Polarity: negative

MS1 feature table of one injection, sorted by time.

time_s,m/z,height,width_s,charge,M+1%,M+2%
1019,143.070,1.9e1,6,-,-,-
1019,794.015,1.4e1,6,-,-,-
1019,1471.927,1.3e1,3,-,-,-
1020,836.510,2.4e1,4,-,-,-
1020,811.480,2.0e1,4,-,-,-
1020,573.445,1.6e1,5,-,-,-
1020,132.920,9.0e0,4,-,-,-
1020,737.342,4.2e1,4,-,-,-
1020,621.366,3.7e1,5,-,-,-
1020,676.355,1.2e1,4,-,-,-
1021,777.391,3.5e1,5,-,-,-
1021,787.430,2.0e1,6,-,-,-
1021,709.358,4.4e1,2,-,-,-
1021,715.381,3.0e1,6,-,-,-
1021,817.430,2.7e1,5,1,49,-
1021,738.359,1.8e1,7,-,-,-
1021,1683.105,1.5e1,3,-,-,-
1021,1358.917,1.3e1,5,-,-,-
1021,903.636,7.1e0,4,-,-,-
1022,496.357,3.3e1,4,-,-,-
1022,764.375,2.2e1,3,-,-,-
1022,713.495,1.6e1,5,-,-,-
1022,683.506,3.7e1,9,-,-,-
1022,1872.220,2.5e1,5,-,-,-
1022,160.842,1.8e1,5,-,-,-
1022,891.472,9.1e0,7,-,-,-
1023,585.364,4.3e1,4,-,-,-
1023,905.478,2.7e1,6,-,-,-
1023,907.501,2.7e1,4,-,-,-
1023,1041.520,1.4e1,4,-,-,-
1023,439.356,1.2e1,3,-,-,-
1023,692.545,1.1e1,4,-,-,-
1023,1401.932,2.6e1,3,-,-,-
1024,485.291,3.7e1,5,-,-,-
1024,698.516,3.1e1,7,-,-,-
1024,945.493,4.1e1,6,-,-,-
1024,452.414,3.2e1,5,-,-,-
1024,1082.518,2.4e1,6,-,-,-
1025,681.514,2.0e1,3,-,-,-
1025,1030.541,1.5e1,3,-,-,-
1025,1051.577,1.9e1,4,-,-,-
1025,709.541,1.4e1,5,-,-,-
1025,929.425,9.1e0,4,-,-,-
1026,699.498,4.1e1,4,1,60,-
1026,871.494,2.9e1,8,-,-,-
1026,846.447,1.8e1,5,-,-,-
1026,714.183,1.5e1,4,-,-,-
1026,819.393,9.7e0,4,-,-,-
1026,915.504,4.4e1,9,-,-,-
1026,977.511,1.5e1,8,-,-,-
1026,160.923,1.5e1,6,-,-,-
1026,872.474,1.3e1,5,-,-,-
1026,102.932,1.0e1,4,-,-,-
1027,493.366,8.1e0,6,-,-,-
1027,843.443,3.9e1,15,-,-,-
1027,222.841,1.4e1,5,-,-,-
1027,954.456,9.1e0,5,-,-,-
1028,830.454,4.1e1,6,-,-,-
1028,713.183,2.4e1,3,-,-,-
1028,905.465,2.2e1,4,-,-,-
1028,263.170,2.2e1,3,-,-,-
1028,438.343,1.5e1,8,-,-,-
1028,903.679,1.0e1,5,-,-,-
1028,406.268,3.3e1,9,-,-,-
1028,807.617,3.1e1,9,-,-,-
1028,974.540,2.2e1,4,-,-,-
1028,917.687,1.2e1,4,-,-,-
1029,803.418,4.4e1,9,-,-,-
1029,844.451,2.1e1,3,-,-,-
1029,911.529,3.8e1,3,-,-,-
1029,114.935,1.8e1,10,-,-,-
1029,137.892,1.5e1,3,-,-,-
1029,1039.519,1.1e1,4,-,-,-
1029,178.848,1.0e1,6,-,-,-
1030,218.828,4.0e1,14,-,-,-
1030,763.374,2.7e1,11,1,54,-
1030,929.393,1.2e1,3,-,-,-
1030,803.399,3.9e1,8,-,-,-
1030,925.221,2.6e1,6,-,-,-
1031,198.863,2.4e1,5,-,-,-
1031,118.900,2.9e1,8,-,-,-
1031,760.620,2.0e1,6,-,-,-
1031,599.380,1.6e1,5,-,-,-
1031,120.894,1.3e1,2,-,-,-
1031,1029.501,1.1e1,3,-,-,-
1032,885.491,1.5e1,4,-,-,-
1032,160.842,1.4e1,4,-,-,-
1032,723.346,1.2e1,7,-,-,-
1033,527.447,3.6e1,8,-,-,-
1033,627.431,1.0e1,4,-,-,-
1033,888.652,8.1e0,4,-,-,-
1033,437.343,3.0e1,10,-,-,-
1033,804.392,2.1e1,7,-,-,-
1033,700.506,1.7e1,4,-,-,-
1033,1002.257,1.2e1,3,-,-,-
1033,219.829,1.2e1,8,-,-,-
1034,916.676,1.4e1,3,-,-,-
1034,438.352,1.3e1,3,-,-,-
1034,645.534,1.3e1,6,-,-,-
1034,775.562,1.0e1,5,-,-,-
1034,263.168,2.4e1,4,-,-,-
1034,865.581,8.1e0,5,-,-,-
1035,201.860,3.2e1,7,-,-,-
1035,118.904,2.4e1,4,-,-,-
1035,714.198,1.3e1,3,-,-,-
1035,467.336,2.9e1,6,-,-,-
1035,926.237,1.9e1,4,-,-,-
1035,145.922,1.3e1,5,-,-,-
1035,817.523,1.1e1,2,-,-,-
1036,699.492,4.4e1,4,-,-,-
1036,132.899,1.9e1,3,-,-,-
1036,763.595,1.6e1,3,-,-,-
1036,844.447,1.4e1,6,-,-,-
1036,182.994,1.6e1,4,-,-,-
1036,114.936,1.6e1,4,-,-,-
1036,917.651,1.3e1,6,-,-,-
1036,585.404,9.1e0,5,-,-,-
1037,691.530,2.6e1,11,-,-,-
1037,201.856,2.5e1,8,-,-,-
1037,160.847,1.1e1,8,-,-,-
1037,819.388,1.1e1,4,-,-,-
1037,683.509,3.2e1,9,-,-,-
1037,797.608,1.5e1,6,-,-,-
1037,915.684,1.3e1,3,-,-,-
1037,1023.532,6.1e0,4,-,-,-
1038,700.497,2.2e1,5,-,-,-
1038,263.164,2.2e1,6,-,-,-
1038,843.421,1.7e1,5,-,-,-
1038,132.927,9.1e0,7,-,-,-
1038,700.483,2.3e1,6,-,-,-
1038,751.602,1.7e1,2,-,-,-
1038,808.613,1.5e1,6,-,-,-
1038,220.824,1.5e1,10,-,-,-
1038,182.988,1.4e1,10,-,-,-
1038,795.615,1.4e1,4,-,-,-
1039,925.243,3.4e1,7,-,-,-
1039,691.538,2.6e1,4,-,-,-
1039,737.593,1.3e1,5,-,-,-
1039,195.816,1.3e1,6,-,-,-
1039,197.857,1.0e1,8,-,-,-
1039,565.439,5.4e0,5,-,-,-
1039,197.812,1.9e1,7,-,-,-
1039,825.569,1.3e1,4,-,-,-
1039,887.680,9.1e0,4,-,-,-
1040,759.616,3.5e1,20,-,-,-
1040,325.182,2.2e1,4,-,-,-
1040,485.289,4.2e1,7,-,-,-
1040,135.897,3.5e1,16,-,-,-
1040,684.516,2.1e1,3,-,-,-
1041,218.824,4.2e1,7,-,-,-
1041,125.931,1.5e1,11,-,-,-
1041,235.824,1.4e1,6,-,-,-
1041,527.441,8.1e0,3,-,-,-
1041,326.195,6.1e0,5,-,-,-
1041,827.533,5.1e0,4,-,-,-
1041,236.818,2.3e1,10,-,-,-
1041,293.181,1.4e1,7,-,-,-
1041,102.933,1.1e1,10,-,-,-
1042,118.901,3.0e1,10,-,-,-
1042,482.347,2.7e1,4,-,-,-
1042,120.897,1.4e1,3,-,-,-
1042,132.872,1.0e1,4,-,-,-
1042,150.894,1.5e1,7,-,-,-
1043,452.347,3.1e1,6,-,-,-
1043,681.528,3.1e1,5,-,-,-
1043,972.544,1.4e1,5,-,-,-
1043,585.392,1.2e1,4,-,-,-
1043,132.866,1.1e1,5,-,-,-
1043,700.496,2.3e1,9,-,-,-
1043,395.270,1.1e1,6,-,-,-
1044,945.516,9.0e0,6,-,-,-
1044,705.461,7.1e0,5,-,-,-
1044,185.866,6.1e0,5,-,-,-
1044,183.854,6.1e0,4,-,-,-
1044,713.187,2.7e1,4,-,-,-
1045,135.896,3.6e1,8,-,-,-
1045,843.443,1.6e1,5,-,-,-
1045,178.843,1.1e1,4,-,-,-
1045,918.687,6.1e0,2,-,-,-
1045,797.548,3.3e1,4,-,-,-
1045,935.559,1.3e1,4,-,-,-
1046,263.166,2.2e1,7,-,-,-
1046,293.190,1.4e1,4,-,-,-
1046,527.430,9.1e0,4,-,-,-
1047,925.218,3.1e1,3,-,-,-
1047,779.388,2.0e1,7,-,-,-
1047,195.810,1.8e1,6,-,-,-
1047,700.481,1.7e1,5,-,-,-
1047,137.895,1.4e1,5,-,-,-
1047,486.303,1.0e1,4,-,-,-
1047,639.366,1.9e1,2,-,-,-
1047,684.513,1.8e1,5,-,-,-
1047,160.847,1.1e1,4,-,-,-
1047,714.174,1.0e1,8,-,-,-
1048,849.417,7.1e0,6,-,-,-
1048,197.810,2.2e1,8,-,-,-
1049,722.434,2.9e1,4,-,-,-
1049,917.665,2.5e1,4,-,-,-
1049,572.437,2.4e1,5,-,-,-
1049,601.329,4.2e1,3,-,-,-
1049,743.416,4.2e1,3,-,-,-
1049,737.399,2.5e1,5,-,-,-
1049,162.842,1.3e1,5,-,-,-
1050,848.471,2.1e1,4,-,-,-
1050,746.421,1.7e1,4,-,-,-
1050,705.403,1.6e1,4,-,-,-
1050,737.590,1.2e1,8,-,-,-
1050,713.195,1.9e1,6,-,-,-
1051,137.889,1.2e1,5,-,-,-
1051,671.529,1.1e1,3,-,-,-
1051,1119.858,8.1e0,5,-,-,-
1051,915.658,3.3e1,4,-,-,-
1052,695.554,4.3e1,10,-,-,-
1052,793.526,4.1e1,3,-,-,-
1052,263.169,2.6e1,6,-,-,-
1052,885.694,2.2e1,4,-,-,-
1052,886.682,2.0e1,4,-,-,-
1052,195.814,1.2e1,6,-,-,-
1052,120.899,1.1e1,8,-,-,-
1052,877.449,7.1e0,6,-,-,-
1052,936.547,5.1e0,5,-,-,-
1052,697.514,3.7e1,6,-,-,-
1052,971.553,1.0e1,4,-,-,-
1053,730.535,3.9e1,3,-,-,-
1053,699.482,2.5e1,5,-,-,-
1053,236.820,2.4e1,4,-,-,-
1053,796.577,1.5e1,4,-,-,-
1053,903.668,6.3e0,4,-,-,-
1053,162.837,1.2e1,5,-,-,-
1053,902.677,8.1e0,3,-,-,-
1054,397.337,1.6e1,3,-,-,-
1054,135.895,3.5e1,10,-,-,-
1054,102.937,1.5e1,4,-,-,-
1054,938.573,5.1e0,3,-,-,-
1055,132.902,2.2e1,4,-,-,-
1055,776.555,1.7e1,3,-,-,-
1055,888.686,9.9e0,4,-,-,-
1056,222.841,1.7e1,4,-,-,-
1056,265.147,1.1e1,4,-,-,-
1056,213.820,9.9e0,5,-,-,-
1056,212.839,4.0e1,4,-,-,-
1056,759.626,3.4e1,5,-,-,-
1056,312.737,3.3e1,3,-,-,-
1056,178.842,1.2e1,5,-,-,-
1056,141.926,1.1e1,5,-,-,-
1056,789.223,8.1e0,3,-,-,-
1057,714.169,6.2e0,4,-,-,-
1057,125.933,2.8e1,3,-,-,-
1057,127.903,1.4e1,3,-,-,-
1058,221.802,3.2e1,7,-,-,-
1058,485.287,3.8e1,7,-,-,-
1058,715.185,6.1e0,7,-,-,-
1058,120.903,5.9e0,5,-,-,-
1059,982.590,1.8e1,3,-,-,-
1059,667.510,1.8e1,8,-,-,-
1059,711.544,1.3e1,7,-,-,-
1060,925.241,2.2e1,5,-,-,-
1060,222.847,1.6e1,6,-,-,-
1061,263.167,2.7e1,6,-,-,-
1061,719.468,4.3e1,4,-,-,-
1061,691.557,2.0e1,6,-,-,-
1061,118.929,1.1e1,11,-,-,-
1062,807.628,4.1e1,16,-,-,-
1062,102.935,1.7e1,9,-,-,-
1062,479.353,1.6e1,6,-,-,-
1062,684.497,1.4e1,4,-,-,-
1062,135.898,3.8e1,4,-,-,-
1062,909.534,1.2e1,5,-,-,-
1062,820.506,9.9e0,6,-,-,-
1063,760.626,2.0e1,4,-,-,-
1064,700.496,2.8e1,6,-,-,-
1064,132.925,1.4e1,3,-,-,-
1064,145.929,1.3e1,5,-,-,-
1064,1049.546,1.1e1,5,-,-,-
1064,120.901,8.0e0,5,-,-,-
1064,713.193,2.2e1,2,-,-,-
1064,452.361,1.8e1,5,-,-,-
1064,916.675,1.5e1,10,-,-,-
1064,599.401,7.1e0,2,-,-,-
1065,613.430,4.1e1,4,-,-,-
1065,764.572,1.2e1,7,-,-,-
1065,572.437,2.9e1,8,-,-,-
1065,723.586,1.9e1,4,-,-,-
1065,222.838,1.6e1,6,-,-,-
1065,724.551,1.1e1,5,-,-,-
1066,710.583,1.3e1,4,-,-,-
1066,695.557,2.7e1,3,-,-,-
1066,731.553,2.4e1,5,-,-,-
1066,225.796,1.4e1,5,-,-,-
1067,1339.016,7.1e0,3,-,-,-
1071,208.831,4.5e1,4,-,-,-
1071,400.728,3.1e1,3,-,-,-
1072,306.753,4.1e1,5,-,-,-
1073,200.809,2.9e1,3,-,-,-
1073,384.670,1.9e1,2,-,-,-
1074,122.895,3.7e1,6,-,-,-
1075,157.864,3.1e1,7,-,-,-
1075,404.721,2.2e1,4,-,-,-
1075,410.759,2.2e1,3,-,-,-
1075,180.857,2.0e1,7,-,-,-
1075,839.486,1.9e1,5,-,-,-
1075,170.873,4.2e1,5,-,-,-
1075,289.801,3.8e1,3,-,-,-
1076,465.787,1.5e1,3,-,-,-
1076,562.680,3.8e1,5,-,-,-
1076,324.763,3.5e1,3,-,-,-
1076,747.550,2.0e1,5,-,-,-
1076,178.870,1.9e1,3,-,-,-
1076,162.938,1.6e1,3,-,-,-
1077,100.934,3.7e1,6,-,-,-
1077,414.760,2.7e1,5,-,-,-
1077,138.875,2.5e1,7,-,-,-
1077,611.715,2.4e1,6,-,-,-
1077,136.873,3.9e1,2,-,-,-
1077,138.909,2.7e1,6,-,-,-
1077,539.705,2.4e1,12,-,-,-
1077,732.597,2.3e1,5,-,-,-
1077,449.728,1.9e1,5,-,-,-
1077,632.619,1.5e1,5,-,-,-
1078,558.689,2.0e1,7,-,-,-
1078,810.511,1.5e1,4,-,-,-
1078,615.710,4.4e1,10,-,-,-
1078,378.781,2.8e1,4,-,-,-
1078,117.936,1.7e1,5,-,-,-
1079,467.783,2.9e1,6,-,-,-
1079,771.572,2.6e1,3,-,-,-
1079,790.556,2.0e1,3,-,-,-
1079,422.793,2.0e1,2,-,-,-
1079,137.904,1.4e1,4,-,-,-
1079,188.937,1.3e1,4,-,-,-
1079,495.710,1.3e1,4,-,-,-
1079,420.786,3.9e1,9,-,-,-
1079,182.899,3.1e1,8,-,-,-
1079,658.647,2.7e1,4,-,-,-
1079,531.679,2.6e1,5,-,-,-
1079,435.723,2.5e1,6,-,-,-
1079,129.883,2.3e1,7,-,-,-
1079,800.559,2.3e1,5,-,-,-
1079,170.877,2.1e1,5,-,-,-
1079,332.810,2.0e1,6,-,-,-
1079,264.864,1.8e1,5,-,-,-
1079,655.639,1.5e1,8,-,-,-
1079,157.936,1.0e1,4,-,-,-
1080,568.699,3.4e1,5,-,-,-
1080,363.791,2.5e1,5,-,-,-
1080,160.846,2.4e1,4,-,-,-
1080,580.667,2.1e1,9,-,-,-
1080,730.622,1.6e1,5,-,-,-
1080,609.662,2.8e1,7,-,-,-
1080,566.701,2.6e1,3,-,-,-
1080,130.891,2.2e1,4,-,-,-
1080,101.946,1.8e1,5,-,-,-
1080,162.933,1.5e1,4,-,-,-
1080,369.765,1.3e1,4,-,-,-
1081,496.717,3.2e1,3,-,-,-
1081,640.650,2.6e1,4,-,-,-
1081,539.716,2.6e1,6,-,-,-
1081,171.876,1.7e1,5,-,-,-
1081,219.875,2.1e1,4,-,-,-
1081,130.886,1.8e1,7,-,-,-
1081,798.574,1.7e1,3,-,-,-
1081,303.853,1.6e1,7,-,-,-
1081,215.865,1.6e1,8,-,-,-
1081,278.860,1.4e1,5,-,-,-
1081,291.800,1.3e1,6,-,-,-
1081,704.631,1.2e1,7,-,-,-
1082,336.798,2.8e1,4,-,-,-
1082,481.727,1.9e1,3,-,-,-
1082,529.711,1.9e1,4,-,-,-
1082,571.711,1.8e1,4,-,-,-
1082,188.928,1.1e1,8,-,-,-
1082,716.650,4.0e1,4,-,-,-
1082,642.639,3.6e1,4,-,-,-
1082,261.869,2.9e1,6,-,-,-
1082,521.713,2.4e1,6,-,-,-
1082,605.691,2.3e1,5,-,-,-
1082,183.017,1.9e1,8,-,-,-
1083,424.785,4.0e1,5,-,-,-
1083,480.724,3.1e1,6,-,-,-
1083,788.568,2.4e1,9,-,-,-
1083,638.645,2.3e1,5,-,-,-
1083,562.692,1.7e1,4,-,-,-
1083,101.942,1.6e1,10,-,-,-
1083,118.942,1.3e1,5,-,-,-
1083,144.945,1.2e1,4,-,-,-
1083,816.561,1.1e1,5,-,-,-
1083,759.575,2.6e1,4,-,-,-
1083,114.944,1.2e1,3,-,-,-
1083,833.562,1.2e1,4,-,-,-
1083,118.946,1.0e1,6,-,-,-
1083,844.501,7.1e0,5,-,-,-
1084,117.933,1.7e1,3,-,-,-
1084,607.645,1.2e1,3,-,-,-
1084,496.726,3.4e1,5,-,-,-
1084,650.663,1.3e1,4,-,-,-
1084,105.931,7.8e0,3,-,-,-
1084,162.931,7.1e0,4,-,-,-
1085,436.731,1.7e1,6,-,-,-
1085,800.554,1.5e1,6,-,-,-
1085,679.628,1.3e1,5,-,-,-
